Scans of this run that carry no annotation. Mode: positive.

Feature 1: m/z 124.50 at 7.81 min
55.0552 8
58.0656 44
59.0494 25
59.0722 19
65.0402 9
70.0659 13
72.0806 11
73.0660 13
77.0390 13
79.0564 12
84.0449 11
91.0551 10
93.0609 8
106.0671 7
117.0610 7
118.0874 100
121.0306 15
122.1006 14

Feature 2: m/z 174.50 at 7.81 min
59.0483 25
70.0631 24
73.0645 25
91.0530 56
105.0317 31
109.0642 23
135.0414 64
135.1043 31
139.0735 25
143.1169 25
149.0233 97
156.0787 31
162.1109 100
163.0361 45
163.1207 27
164.1337 23
170.0940 29
171.1134 29

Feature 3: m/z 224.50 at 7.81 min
77.0382 15
91.0542 14
93.0685 17
129.0688 16
133.0980 16
134.0589 100
149.0215 86
159.0657 24
165.0536 25
173.0878 21
175.0735 17
188.0670 15
201.1284 14
205.1591 57
206.1681 18
217.1044 15
219.1744 17
220.1788 23

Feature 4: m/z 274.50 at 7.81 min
89.0590 7
133.0861 6
149.0225 100
150.0263 15
177.1117 8
205.0841 6
239.1503 5
258.1095 4
265.1613 6

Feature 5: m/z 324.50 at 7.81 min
89.0606 20
111.1170 12
130.0676 16
133.0895 22
197.9284 26
199.1701 14
283.1746 23
289.1206 17
301.1476 48
303.1262 100
304.1327 19
305.1249 24
308.1797 14
311.2043 22
316.2279 14
317.1254 15
319.1215 12
321.1333 17

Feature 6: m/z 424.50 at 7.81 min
89.0590 24
133.0855 37
177.1122 20
221.1372 7
327.2030 4
371.2257 7
409.1810 5
415.2556 100
416.2586 35
417.2561 8

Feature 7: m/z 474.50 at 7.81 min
87.0452 7
89.0601 31
133.0865 98
134.0911 12
177.1130 59
178.1177 8
221.1410 23
265.1676 18
309.1943 11
353.2188 8
371.2306 14
415.2583 19
453.2125 53
454.2161 13
455.2446 14
459.2813 100
460.2875 72
461.2892 25

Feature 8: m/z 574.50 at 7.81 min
497.2364 19
543.3066 36
551.1993 12
554.3354 13
557.2899 18
557.8147 12
559.7924 22
560.3235 100
560.8045 16
561.3332 37
561.8172 19
562.3336 14
565.2878 25
569.8057 15
570.3570 30
571.2753 19
571.3642 16
572.3528 16

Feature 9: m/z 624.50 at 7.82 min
120.0820 15
284.0893 16
403.1655 17
431.1577 18
445.2550 48
544.2433 18
562.2499 14
574.2973 52
575.3042 20
603.7951 100
604.2951 98
604.7954 48
605.3042 20
614.7875 61
615.2861 59
615.7880 16
616.2914 13
622.7732 34

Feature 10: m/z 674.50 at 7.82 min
274.1055 11
428.1418 18
445.2574 40
446.1498 19
574.2978 41
575.2891 17
593.2230 14
641.8934 10
645.3351 100
646.3355 37
651.2814 32
651.7789 20
652.8156 39
653.3225 28
654.3032 16
662.2755 11
666.8241 11
667.4100 16

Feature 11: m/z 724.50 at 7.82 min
389.1311 17
445.2533 47
561.1794 17
574.2933 53
645.3350 100
646.3351 33
685.4306 54
686.4362 16
697.4348 26
698.4396 17
699.4468 19
705.7916 35
706.2947 21
707.4154 44
708.2440 21
708.4138 27
709.4202 23
721.3991 26

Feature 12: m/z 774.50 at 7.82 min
445.2548 9
574.2976 9
645.3386 19
646.3367 8
752.3145 16
752.8187 12
753.3118 8
755.3218 5
758.4183 12
759.4178 7
763.2963 6
763.8121 4
765.3436 6
768.8549 61
769.3586 100
769.8581 42
770.3589 15
770.8652 5

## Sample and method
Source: Homo sapiens
Instrument: TripleTOF 5600+
Method: SWATH positive mode
Clinical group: NASH without carcinoma
Material: serum
Dataset: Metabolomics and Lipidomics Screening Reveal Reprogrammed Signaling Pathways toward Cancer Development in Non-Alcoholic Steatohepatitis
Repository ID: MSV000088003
